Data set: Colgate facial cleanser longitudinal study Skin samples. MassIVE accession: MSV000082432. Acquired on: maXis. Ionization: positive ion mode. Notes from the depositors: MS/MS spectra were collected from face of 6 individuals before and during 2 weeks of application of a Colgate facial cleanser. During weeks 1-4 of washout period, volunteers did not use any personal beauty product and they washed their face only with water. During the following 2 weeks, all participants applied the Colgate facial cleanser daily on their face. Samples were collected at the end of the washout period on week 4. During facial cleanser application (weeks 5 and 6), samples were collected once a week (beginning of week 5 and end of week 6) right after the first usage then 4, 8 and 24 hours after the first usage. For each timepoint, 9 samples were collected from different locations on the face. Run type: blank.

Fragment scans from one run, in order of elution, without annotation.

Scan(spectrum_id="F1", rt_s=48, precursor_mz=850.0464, data={175.9879: 4, 225.9288: 2, 227.9232: 4, 228.9137: 3, 230.9268: 4, 248.8963: 4, 248.9305: 4, 288.0077: 5, 297.9374: 4, 299.9249: 3, 302.8987: 3, 320.9261: 3, 348.9067: 4, 391.8935: 4, 431.9571: 8, 451.8933: 2, 451.9500: 2, 465.3546: 4, 472.9594: 7, 473.8658: 3, 543.9673: 7, 544.9800: 3, 563.9703: 8, 569.9979: 4, 583.9822: 3, 635.9651: 3, 655.9730: 8, 675.9956: 10, 676.9858: 8, 678.9711: 6, 693.9943: 8, 808.0059: 100, 809.0084: 14, 809.9338: 3, 810.0358: 4, 850.0446: 33})

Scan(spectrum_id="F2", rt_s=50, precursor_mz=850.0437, data={175.9825: 3, 176.0018: 4, 228.9089: 4, 245.9407: 6, 247.9348: 3, 250.9185: 3, 259.1011: 3, 285.0135: 3, 291.9225: 3, 304.9224: 3, 314.9268: 3, 329.9775: 3, 331.2207: 3, 339.9306: 3, 342.9299: 3, 360.9306: 3, 388.9944: 4, 410.9301: 3, 429.9946: 4, 431.9541: 3, 451.9485: 5, 466.7912: 3, 468.8475: 3, 471.9541: 3, 543.9642: 4, 563.9645: 7, 583.9813: 12, 657.0093: 4, 675.9891: 13, 676.9935: 4, 765.9301: 3, 807.9986: 100, 808.3192: 3, 809.0027: 22, 810.0006: 3, 850.0563: 14})

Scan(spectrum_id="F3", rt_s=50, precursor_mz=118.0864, data={95.0150: 22, 100.1125: 17, 116.0528: 14, 118.0878: 100})

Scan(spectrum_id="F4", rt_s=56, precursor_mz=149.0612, data={105.0334: 25, 149.0603: 100})

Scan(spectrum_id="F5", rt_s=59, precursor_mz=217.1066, data={98.0091: 5, 107.0812: 9, 133.0011: 25, 156.0732: 14, 165.0903: 27, 165.9986: 20, 199.0606: 16, 217.1078: 100})

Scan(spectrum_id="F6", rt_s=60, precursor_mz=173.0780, data={143.9999: 23, 150.0162: 27, 157.0860: 22, 173.0790: 100})

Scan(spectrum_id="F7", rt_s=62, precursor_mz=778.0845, data={77.9031: 52, 194.0007: 27, 214.9638: 22, 245.0097: 35, 249.8929: 18, 275.9882: 15, 279.0650: 26, 297.9379: 44, 311.1917: 22, 317.9376: 19, 340.9807: 15, 347.9807: 19, 368.9838: 19, 376.9821: 19, 381.9498: 28, 401.0995: 17, 429.9466: 15, 449.9499: 17, 469.9576: 27, 563.9705: 13, 693.9876: 88, 736.0283: 45, 737.0421: 22, 778.0741: 100})

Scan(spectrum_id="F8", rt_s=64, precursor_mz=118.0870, data={118.0862: 100, 118.1246: 12})

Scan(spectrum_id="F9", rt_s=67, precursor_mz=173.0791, data={172.0721: 28, 173.0807: 100})

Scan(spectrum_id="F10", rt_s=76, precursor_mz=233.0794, data={181.0117: 23, 233.0759: 100})

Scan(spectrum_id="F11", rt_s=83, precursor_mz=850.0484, data={216.9565: 6, 231.9124: 3, 233.9052: 3, 237.0656: 3, 245.9444: 3, 246.9132: 3, 246.9303: 3, 254.9432: 3, 254.9810: 7, 266.9244: 3, 295.9285: 3, 299.9317: 6, 317.9468: 7, 319.9269: 8, 319.9544: 4, 340.9332: 3, 348.9951: 4, 359.9393: 6, 383.9581: 3, 391.9427: 3, 449.9572: 3, 500.9957: 5, 515.9727: 3, 523.9387: 5, 563.9647: 5, 583.9864: 8, 611.3114: 4, 632.3495: 4, 635.9764: 3, 655.9778: 7, 675.9716: 7, 695.9641: 3, 808.0041: 100, 808.9979: 14, 810.0200: 6, 850.0419: 25})

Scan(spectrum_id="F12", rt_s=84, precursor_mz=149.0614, data={97.0085: 21, 106.0401: 38, 133.0833: 27, 149.0600: 100})

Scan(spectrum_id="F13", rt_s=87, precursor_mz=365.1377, data={243.0987: 6, 288.1516: 7, 308.1710: 5, 311.2823: 9, 331.2033: 4, 331.2303: 7, 337.2063: 9, 346.7699: 15, 347.2174: 9, 349.2010: 7, 349.2346: 10, 349.3069: 10, 360.1259: 4, 360.1841: 8, 363.2003: 7, 363.2935: 7, 365.1391: 100})

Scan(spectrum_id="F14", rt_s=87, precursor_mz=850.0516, data={227.9116: 3, 233.8964: 2, 245.0002: 3, 245.9316: 4, 248.9155: 3, 254.9736: 3, 257.9331: 3, 289.9501: 3, 299.9430: 3, 300.9146: 3, 316.8081: 3, 319.9402: 4, 320.9179: 4, 346.9781: 2, 359.9557: 4, 391.9239: 3, 431.9354: 2, 436.9621: 4, 441.9898: 2, 451.9730: 5, 516.9551: 3, 523.9455: 4, 543.9626: 8, 544.9523: 3, 563.9564: 4, 563.9766: 5, 564.9594: 3, 583.9857: 5, 594.9899: 3, 635.9434: 3, 655.9574: 3, 675.9850: 11, 808.0039: 100, 809.0025: 17, 810.0112: 3, 850.0486: 22})

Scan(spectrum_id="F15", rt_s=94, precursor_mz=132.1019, data={86.0963: 27, 113.0643: 22, 113.9592: 19, 132.1033: 100})

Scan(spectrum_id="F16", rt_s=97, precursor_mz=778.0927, data={289.9445: 12, 313.9539: 6, 317.9416: 38, 349.9214: 15, 429.9450: 10, 449.9525: 9, 469.9551: 16, 522.9671: 6, 561.9554: 16, 694.0004: 100, 695.0117: 16, 696.0397: 15, 736.0247: 17, 737.0519: 7})

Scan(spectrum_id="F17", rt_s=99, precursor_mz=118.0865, data={99.6567: 7, 118.0842: 100})

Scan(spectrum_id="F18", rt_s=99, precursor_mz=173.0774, data={109.0996: 23, 132.0040: 20, 142.8808: 4, 150.0065: 29, 173.0779: 100})

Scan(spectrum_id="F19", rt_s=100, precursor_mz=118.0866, data={117.0215: 14, 117.0620: 12, 117.0911: 12, 118.0863: 100})

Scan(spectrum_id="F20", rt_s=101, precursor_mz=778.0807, data={228.2101: 5, 236.9593: 29, 243.9513: 24, 298.9273: 15, 317.8275: 22, 317.9378: 23, 377.8871: 17, 405.4974: 9, 439.9953: 22, 465.0303: 18, 523.0210: 15, 541.9622: 16, 549.4184: 21, 563.9758: 18, 592.0142: 23, 693.9856: 100, 694.0264: 76, 694.9923: 67, 736.0423: 38, 737.0546: 16, 778.0772: 71})

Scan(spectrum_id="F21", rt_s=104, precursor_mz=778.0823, data={262.8903: 9, 347.1944: 12, 350.2052: 14, 372.0950: 10, 381.9560: 14, 398.8447: 14, 419.9676: 9, 421.8887: 14, 444.6891: 4, 459.9989: 11, 467.3088: 5, 491.9315: 16, 502.9074: 11, 514.0076: 11, 561.9545: 10, 580.4622: 7, 581.9639: 11, 586.6058: 13, 615.1825: 7, 674.6900: 7, 693.9946: 100, 695.0235: 6, 720.4257: 7, 736.0399: 33, 737.0528: 14, 775.4701: 8})

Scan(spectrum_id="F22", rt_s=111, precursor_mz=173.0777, data={101.9850: 22, 131.9308: 24, 157.1057: 15, 173.0814: 100})

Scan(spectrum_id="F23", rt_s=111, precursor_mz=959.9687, data={198.0822: 10, 205.0902: 13, 238.9501: 10, 277.9648: 20, 303.1265: 15, 447.9153: 16, 465.9220: 10, 518.9175: 27, 545.9279: 7, 549.2396: 12, 559.9326: 9, 561.9268: 8, 635.9745: 14, 644.9602: 15, 647.1419: 11, 672.3558: 6, 721.6356: 13, 746.9346: 16, 789.9479: 8, 791.9290: 13, 826.9599: 12, 843.9836: 9, 918.1744: 23, 957.9894: 24, 959.9606: 100})

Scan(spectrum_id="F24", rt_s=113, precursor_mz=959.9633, data={113.1065: 15, 428.8678: 13, 448.7514: 17, 463.0438: 7, 543.9598: 9, 548.9149: 19, 583.9528: 16, 599.9326: 22, 601.9601: 20, 621.9186: 4, 640.6091: 8, 671.9578: 10, 677.9421: 14, 681.0635: 13, 707.1506: 10, 718.1397: 4, 730.8881: 10, 749.2844: 12, 763.7658: 10, 825.9622: 28, 827.0188: 21, 873.6404: 18, 878.4121: 10, 897.1078: 8, 941.0436: 28, 955.9974: 12, 957.9933: 100, 959.9565: 75})

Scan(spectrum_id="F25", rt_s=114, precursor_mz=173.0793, data={88.0162: 17, 149.9401: 14, 150.0121: 15, 173.0806: 100})

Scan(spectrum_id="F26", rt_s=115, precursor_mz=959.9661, data={283.0081: 17, 338.1189: 22, 371.0170: 28, 375.0183: 20, 381.0987: 23, 405.9254: 35, 451.8871: 34, 485.7713: 13, 497.0382: 50, 497.1829: 7, 545.9579: 40, 596.7487: 25, 599.5432: 7, 614.0226: 25, 633.8201: 40, 713.9603: 23, 782.9650: 16, 825.9794: 25, 849.3304: 14, 858.0385: 19, 899.6909: 16, 902.4167: 33, 946.5005: 14, 957.9761: 100})

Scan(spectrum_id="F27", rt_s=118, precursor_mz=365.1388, data={112.8928: 10, 134.0887: 12, 142.0827: 7, 225.0535: 14, 249.1300: 14, 280.0873: 22, 297.1826: 11, 342.1599: 17, 359.8343: 10, 363.1776: 8, 365.1356: 100})

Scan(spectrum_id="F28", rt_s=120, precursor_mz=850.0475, data={161.0336: 4, 167.9363: 5, 173.9902: 5, 225.9312: 3, 227.9334: 4, 246.9262: 4, 247.0058: 5, 247.9406: 3, 254.9767: 6, 297.9351: 4, 299.9252: 5, 317.9486: 3, 320.9155: 5, 342.9383: 4, 356.0707: 4, 359.9489: 3, 360.9384: 3, 366.9467: 3, 425.0999: 3, 431.9327: 4, 431.9575: 4, 440.9815: 5, 541.0504: 3, 543.9624: 11, 560.2928: 3, 563.9607: 10, 566.9403: 3, 585.9652: 3, 595.3384: 3, 655.9826: 7, 675.9832: 29, 676.9848: 6, 807.9977: 100, 809.0148: 18, 809.9996: 3, 850.0522: 42})

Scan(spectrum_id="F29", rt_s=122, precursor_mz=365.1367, data={250.0917: 9, 269.0742: 7, 271.0797: 3, 297.1742: 12, 341.0211: 10, 342.1818: 8, 362.0097: 3, 365.1390: 100})

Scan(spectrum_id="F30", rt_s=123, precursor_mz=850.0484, data={221.9530: 2, 227.9281: 3, 230.9228: 3, 236.9510: 5, 248.9104: 4, 254.9684: 3, 256.9748: 7, 263.9353: 3, 288.0031: 3, 308.9683: 3, 317.9493: 3, 320.9131: 4, 328.9571: 3, 340.9199: 4, 348.9771: 4, 388.9840: 3, 398.8131: 3, 431.9586: 4, 432.9423: 6, 439.9924: 3, 471.0716: 3, 543.9507: 5, 560.8765: 4, 563.4166: 2, 563.9843: 5, 591.3927: 2, 596.9376: 2, 655.9711: 11, 675.9808: 9, 676.9564: 4, 693.9663: 3, 788.0258: 3, 808.0034: 100, 809.0143: 16, 809.9828: 2, 850.0433: 38})

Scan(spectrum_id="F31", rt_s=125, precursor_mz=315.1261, data={89.0628: 18, 104.0706: 5, 105.0347: 14, 146.9993: 12, 149.0606: 100, 150.0646: 11, 179.1761: 15, 272.1212: 12, 272.2655: 9, 313.2286: 10})

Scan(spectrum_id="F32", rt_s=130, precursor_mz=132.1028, data={86.1005: 27, 132.1025: 100})

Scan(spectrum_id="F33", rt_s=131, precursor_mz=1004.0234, data={84.0789: 8, 211.0588: 7, 467.8098: 3, 487.2121: 2, 514.7397: 5, 614.6490: 4, 625.2261: 6, 670.8239: 2, 792.6710: 5, 892.6065: 6, 903.2953: 5, 943.8672: 4, 943.9897: 100, 944.9932: 25, 946.3041: 3, 946.9936: 3, 985.1057: 5})

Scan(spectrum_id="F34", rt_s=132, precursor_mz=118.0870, data={118.0278: 14, 118.0535: 26, 118.0887: 100, 118.1206: 7})

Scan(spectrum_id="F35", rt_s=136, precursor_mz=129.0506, data={102.0881: 70, 114.7407: 24, 129.0541: 100})

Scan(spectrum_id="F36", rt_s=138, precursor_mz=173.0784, data={127.9721: 8, 133.0049: 14, 143.9914: 10, 148.0489: 14, 149.9339: 7, 150.0137: 15, 151.0537: 14, 155.0999: 4, 173.0795: 100})

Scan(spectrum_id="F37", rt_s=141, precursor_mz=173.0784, data={132.0019: 30, 167.9500: 10, 173.0801: 100})

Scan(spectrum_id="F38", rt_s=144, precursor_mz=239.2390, data={83.0859: 100, 85.1000: 95, 216.9693: 78})

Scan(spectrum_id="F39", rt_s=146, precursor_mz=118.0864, data={94.0358: 34, 118.0877: 100})

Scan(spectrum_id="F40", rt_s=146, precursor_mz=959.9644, data={87.9668: 12, 248.9160: 27, 277.9575: 38, 337.1091: 25, 406.9328: 7, 472.8200: 20, 482.9845: 23, 491.1334: 33, 553.8113: 32, 565.9581: 22, 693.9701: 30, 722.2501: 19, 722.4012: 17, 723.7009: 27, 731.1612: 20, 769.9827: 30, 801.5139: 10, 858.0085: 17, 862.3742: 16, 862.7913: 21, 874.9196: 29, 888.1873: 21, 942.0142: 20, 956.3438: 14, 958.0101: 82, 959.9681: 100})
